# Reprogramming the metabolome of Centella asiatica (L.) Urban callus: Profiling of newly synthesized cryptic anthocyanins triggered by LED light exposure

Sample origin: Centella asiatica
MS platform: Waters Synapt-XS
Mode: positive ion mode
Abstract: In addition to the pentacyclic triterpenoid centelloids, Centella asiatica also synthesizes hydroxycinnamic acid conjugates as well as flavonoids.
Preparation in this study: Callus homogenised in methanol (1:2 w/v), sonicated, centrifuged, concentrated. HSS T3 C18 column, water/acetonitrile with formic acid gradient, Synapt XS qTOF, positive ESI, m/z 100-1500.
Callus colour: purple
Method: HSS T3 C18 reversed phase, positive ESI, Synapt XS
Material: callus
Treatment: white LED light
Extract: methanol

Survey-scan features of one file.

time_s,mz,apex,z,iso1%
92,298.140,3.2e2,-,-
92,225.145,2.5e2,-,-
92,310.084,2.5e2,-,-
93,276.163,2.7e2,-,-
94,255.118,5.1e2,-,-
94,224.145,4.7e2,-,-
94,383.168,3.2e2,-,-
94,171.163,2.6e2,-,-
94,419.224,2.2e2,-,-
94,203.097,3.0e2,-,-
94,221.109,7.5e2,-,-
94,361.180,3.9e2,-,-
94,286.112,3.0e2,-,-
94,147.088,2.4e2,-,-
95,472.187,5.0e2,1,35
95,393.109,4.2e2,-,-
95,235.138,4.1e2,-,-
95,286.116,2.5e2,-,-
95,317.110,2.7e2,-,-
95,385.254,2.5e2,-,-
95,162.072,2.2e2,-,-
95,372.178,3.2e2,-,-
95,249.078,3.0e2,-,-
95,253.148,6.3e2,-,-
95,221.113,5.1e2,-,-
95,333.084,3.8e2,-,-
95,361.172,2.2e2,-,-
96,380.222,3.3e2,-,-
96,393.102,2.4e2,-,-
96,418.164,2.2e2,-,-
96,284.146,6.1e2,1,22
96,235.137,3.5e2,-,-
96,343.257,2.5e2,-,-
97,186.091,2.3e2,-,-
97,148.054,2.2e2,-,-
97,194.136,2.2e2,-,-
97,504.202,6.1e2,1,37
97,310.082,2.9e2,-,-
97,250.147,3.6e2,-,-
98,322.135,4.3e2,-,-
98,366.204,3.5e2,1,21
98,186.087,2.6e2,-,-
98,180.103,2.5e2,-,-
98,298.137,3.4e2,-,-
98,224.148,3.4e2,-,-
98,343.262,3.2e2,-,-
98,280.116,2.7e2,-,-
98,226.174,2.2e2,-,-
98,147.088,2.2e2,-,-
98,277.106,3.9e2,-,-
98,447.177,3.3e2,-,-
98,315.148,2.4e2,-,-
98,156.095,6.4e2,-,-
98,166.099,4.8e2,-,-
99,385.121,2.2e2,-,-
99,264.162,2.3e2,-,-
99,190.122,3.8e2,-,-
99,208.081,3.4e2,-,-
100,247.138,4.4e2,-,-
100,171.162,2.4e2,-,-
100,381.102,5.4e2,-,-
100,189.139,2.8e2,-,-
100,177.109,2.4e2,-,-
100,203.153,2.2e2,-,-
100,381.116,6.6e2,-,-
100,226.138,5.5e2,-,-
100,280.118,3.1e2,-,-
101,361.177,2.7e2,-,-
101,364.187,2.8e2,-,-
101,381.108,6.0e2,-,-
101,226.134,5.4e2,-,-
101,195.132,3.0e2,-,-
101,371.263,2.8e2,-,-
101,354.314,2.4e2,-,-
101,362.178,2.2e2,-,-
101,182.097,4.3e2,-,-
102,366.204,3.2e2,-,-
102,202.123,3.2e2,-,-
103,348.203,2.6e2,-,-
103,280.120,2.8e2,-,-
103,226.171,2.2e2,-,-
103,192.084,4.2e2,-,-
103,235.134,2.6e2,-,-
103,275.132,2.2e2,-,-
103,474.257,4.2e2,-,-
103,233.130,2.7e2,-,-
104,361.180,3.0e2,1,40
104,226.144,2.5e2,-,-
104,281.183,2.4e2,-,-
105,214.135,3.6e2,-,-
105,322.213,2.2e2,-,-
105,235.137,2.6e2,-,-
106,310.082,3.2e2,-,-
106,280.117,3.1e2,-,-
106,195.128,2.2e2,-,-
106,286.098,5.6e2,-,-
106,354.309,2.8e2,-,-
106,415.211,2.8e2,-,-
106,271.093,2.7e2,-,-
106,249.109,2.2e2,-,-
106,182.096,6.8e2,-,-
106,381.112,3.9e2,-,-
106,243.128,3.8e2,-,-
106,175.128,2.8e2,-,-
106,504.205,2.9e2,-,-
106,224.145,2.7e2,-,-
106,415.220,2.3e2,-,-
107,476.224,3.2e2,-,-
107,195.092,2.9e2,-,-
108,381.114,3.0e2,-,-
108,384.249,2.6e2,-,-
108,275.133,6.0e2,-,-
108,166.099,5.5e2,-,-
108,295.119,2.2e2,-,-
109,253.148,4.8e2,-,-
109,295.201,2.3e2,-,-
109,295.197,2.7e2,-,-
109,291.105,2.6e2,-,-
109,310.081,3.7e2,-,-
109,476.211,2.7e2,-,-
110,354.200,2.5e2,-,-
110,354.313,2.5e2,-,-
110,175.133,2.6e2,-,-
110,373.272,3.2e2,-,-
110,261.039,3.1e2,-,-
111,322.209,5.4e2,-,-
111,177.117,3.2e2,-,-
111,177.114,2.7e2,-,-
111,280.118,3.2e2,-,-
111,354.190,2.6e2,-,-
112,402.271,3.3e2,-,-
112,474.193,2.5e2,-,-
112,606.279,4.0e2,-,-
112,473.180,2.8e2,-,-
112,283.071,2.3e2,-,-
113,476.224,6.5e2,-,-
113,181.110,2.6e2,-,-
113,203.153,2.4e2,-,-
113,356.181,3.4e2,-,-
113,335.080,3.3e2,-,-
113,203.158,3.0e2,-,-
113,318.112,3.0e2,-,-
113,267.097,2.8e2,-,-
113,334.087,3.7e2,-,-
113,561.212,2.7e2,1,30
113,224.148,2.7e2,-,-
113,477.229,2.5e2,-,-
114,314.156,5.3e2,-,-
114,261.110,2.7e2,-,-
114,358.137,3.2e2,-,-
114,308.194,2.6e2,-,-
115,627.203,6.7e2,-,-
115,460.217,4.1e2,1,41
115,224.143,2.4e2,-,-
115,606.270,7.2e2,1,32
115,403.207,5.1e2,-,-
115,366.202,4.2e2,1,28
115,340.184,2.6e2,-,-
116,322.210,6.4e2,1,22
116,226.137,3.6e2,-,-
116,427.233,2.1e2,-,-
116,627.213,3.3e2,-,-
116,580.215,2.7e2,-,-
116,358.131,2.7e2,-,-
116,266.110,2.5e2,-,-
116,457.172,7.5e2,-,-
116,292.152,2.8e2,-,-
116,354.305,2.2e2,-,-
117,340.186,2.5e2,-,-
117,580.205,2.4e2,-,-
117,171.163,2.5e2,-,-
118,200.005,2.7e2,-,-
118,381.230,2.3e2,-,-
118,536.244,2.6e2,-,-
118,314.158,2.5e2,-,-
118,354.316,2.3e2,-,-
118,158.015,2.1e2,-,-
119,360.176,5.6e2,-,-
119,311.154,2.4e2,-,-
119,263.159,5.4e2,-,-
119,365.127,3.5e2,-,-
119,354.313,2.8e2,-,-
120,497.304,2.4e2,-,-
120,225.102,2.9e2,-,-
120,357.104,2.4e2,-,-
120,194.134,2.3e2,-,-
120,295.198,4.6e2,-,-
120,209.109,3.6e2,-,-
121,347.129,2.4e2,-,-
121,391.118,5.1e2,-,-
121,325.215,2.8e2,-,-
121,347.121,3.2e2,-,-
121,322.135,3.9e2,-,-
121,342.164,2.4e2,-,-
122,280.116,3.1e2,-,-
122,224.145,3.0e2,-,-
122,369.182,4.5e2,-,-
122,323.150,4.3e2,-,-
122,358.197,4.0e2,1,34
122,220.170,3.0e2,-,-
122,365.134,2.8e2,-,-
122,158.973,2.8e2,-,-
122,214.082,2.5e2,-,-
122,366.198,3.1e2,-,-
122,179.096,2.4e2,-,-
123,204.140,2.6e2,-,-
123,188.142,4.8e2,-,-
123,302.193,2.8e2,-,-
123,277.161,2.4e2,-,-
124,308.103,2.3e2,-,-
124,280.121,3.3e2,-,-
124,313.115,2.9e2,-,-
124,363.194,7.5e2,-,-
124,403.206,2.6e2,1,37
124,426.230,2.7e2,-,-
125,456.221,5.4e2,1,36
125,381.183,5.0e2,-,-
125,157.108,3.4e2,-,-
125,479.171,3.5e2,-,-
125,261.162,2.2e2,-,-
125,508.239,6.5e2,1,34
126,627.208,7.3e2,-,-
126,190.100,5.3e2,-,-
126,227.120,2.6e2,-,-
126,361.188,6.8e2,-,-
126,308.197,5.8e2,-,-
126,460.458,5.2e2,-,-
126,464.178,5.0e2,-,-
126,454.225,4.9e2,1,34
126,561.217,4.5e2,1,35
126,380.223,3.2e2,-,-
126,627.201,7.0e2,1,30
126,221.109,5.5e2,-,-
126,195.081,5.1e2,-,-
126,308.193,4.8e2,-,-
126,610.227,4.6e2,-,-
126,303.187,4.4e2,-,-
126,276.178,3.0e2,-,-
126,411.217,2.8e2,-,-
127,497.151,6.7e2,1,25
127,266.108,6.4e2,-,-
127,396.127,5.4e2,1,26
127,264.155,5.2e2,-,-
127,303.190,4.6e2,-,-
127,392.220,4.1e2,1,33
127,316.109,4.0e2,-,-
127,145.060,3.4e2,-,-
127,328.174,2.8e2,-,-
127,329.206,2.8e2,-,-
127,513.269,2.7e2,-,-
127,596.248,2.7e2,-,-
127,936.264,2.5e2,1,73
127,310.160,2.2e2,-,-
127,340.185,3.8e2,1,27
127,378.204,3.2e2,-,-
127,295.131,3.1e2,-,-
127,907.313,2.8e2,-,-
127,907.340,2.6e2,-,-
127,543.196,2.5e2,-,-
127,380.215,2.5e2,-,-
127,347.136,2.5e2,-,-
127,936.293,2.3e2,1,71
127,426.227,4.5e2,-,-
127,256.150,4.2e2,-,-
127,409.251,3.2e2,-,-
127,458.240,2.2e2,-,-
127,219.156,3.4e2,-,-
127,358.143,3.4e2,-,-
127,474.222,3.3e2,-,-
128,384.178,2.2e2,-,-
128,266.106,2.9e2,-,-
128,228.066,3.4e2,-,-
128,254.175,2.3e2,-,-
129,365.128,2.9e2,-,-
129,508.238,2.7e2,-,-
129,627.193,3.0e2,1,37
129,360.177,3.0e2,-,-
129,252.092,2.3e2,-,-
130,254.184,2.3e2,-,-
130,182.999,2.3e2,-,-
130,340.179,2.3e2,-,-
131,354.312,2.3e2,-,-
131,290.110,2.7e2,-,-
131,612.228,2.7e2,-,-
131,365.130,2.5e2,-,-
131,314.099,2.4e2,-,-
132,392.211,5.3e2,-,-
132,462.223,3.6e2,-,-
132,340.188,3.3e2,-,-
132,170.112,2.3e2,-,-
132,521.237,2.9e2,1,28
132,608.207,2.4e2,-,-
133,543.206,4.7e2,-,-
133,335.087,2.8e2,-,-
133,266.109,2.7e2,-,-
133,525.192,2.3e2,-,-
133,389.075,2.2e2,-,-
133,232.071,5.3e2,-,-
133,290.108,4.4e2,-,-
133,252.089,2.4e2,-,-
133,250.084,2.3e2,-,-
133,907.319,2.2e2,1,43
133,461.124,4.3e2,-,-
133,498.155,3.0e2,1,46
133,319.113,3.0e2,-,-
133,480.141,2.4e2,-,-
133,608.229,2.4e2,-,-
134,461.136,4.2e2,-,-
134,357.108,2.7e2,-,-
134,463.220,2.2e2,-,-
134,280.121,3.4e2,-,-
134,608.218,3.3e2,-,-
134,907.302,2.2e2,-,-
134,365.136,2.7e2,-,-
135,389.071,2.9e2,-,-
135,521.247,2.2e2,-,-
135,608.201,2.3e2,-,-
135,392.206,3.0e2,-,-
135,543.220,3.5e2,-,-
136,208.069,2.4e2,-,-
136,384.183,2.4e2,-,-
136,280.114,2.3e2,-,-
136,389.067,2.6e2,-,-
136,335.084,3.2e2,-,-
136,245.115,2.9e2,-,-
136,392.212,2.1e2,-,-
136,334.086,3.6e2,-,-
137,461.137,3.5e2,-,-
137,426.226,3.5e2,-,-
137,907.337,2.8e2,-,-
137,389.075,2.6e2,-,-
137,613.243,2.2e2,-,-
137,461.151,3.7e2,-,-
138,266.106,3.9e2,-,-
138,208.071,2.7e2,-,-
138,521.237,3.3e2,-,-
138,627.200,3.4e2,1,34
138,442.164,3.5e2,-,-
139,354.311,2.8e2,-,-
139,461.155,2.8e2,-,-
139,171.163,2.3e2,-,-
139,608.228,2.3e2,-,-
139,642.153,2.4e2,1,35
139,608.202,2.2e2,-,-
140,357.234,2.6e2,-,-
140,280.115,3.1e2,-,-
140,357.107,2.3e2,-,-
140,224.146,2.4e2,-,-
141,245.114,7.0e2,-,-
141,335.079,2.2e2,-,-
141,167.105,3.7e2,-,-
141,181.109,2.6e2,-,-
142,280.121,2.7e2,-,-
142,389.066,3.0e2,-,-
142,200.006,2.7e2,-,-
142,224.143,2.4e2,-,-
143,252.092,2.1e2,-,-
143,357.240,4.1e2,-,-
143,171.161,2.3e2,-,-
143,208.072,3.1e2,-,-
144,232.074,4.1e2,-,-
144,389.072,3.8e2,-,-
144,907.313,3.2e2,-,-
145,167.102,3.3e2,-,-
145,612.223,4.3e2,-,-
145,928.284,2.5e2,1,45
146,335.080,6.7e2,-,-
146,442.172,6.8e2,-,-
146,443.170,2.3e2,-,-
146,927.295,6.3e2,-,-
146,314.104,3.6e2,-,-
146,613.215,2.4e2,-,-
146,617.203,3.8e2,-,-
146,928.267,3.0e2,-,-
146,514.180,2.3e2,-,-
147,334.088,5.6e2,-,-
147,435.144,3.3e2,-,-
147,462.224,2.2e2,-,-
147,426.230,4.3e2,-,-
147,617.217,2.8e2,-,-
147,936.294,7.1e2,-,-
147,907.348,6.7e2,-,-
147,335.086,5.9e2,1,18
147,314.099,4.6e2,-,-
147,315.161,4.0e2,-,-
147,618.222,2.3e2,-,-
147,617.707,2.3e2,-,-
147,319.112,5.9e2,-,-
147,316.107,5.4e2,-,-
147,461.668,2.7e2,-,-
147,412.213,2.4e2,-,-
147,195.080,3.9e2,-,-
147,326.169,2.3e2,-,-
147,251.084,2.3e2,-,-
148,384.179,5.1e2,-,-
148,514.190,3.7e2,-,-
148,514.171,3.1e2,-,-
148,274.090,2.4e2,-,-
148,545.203,4.5e2,-,-
148,606.264,3.4e2,1,40
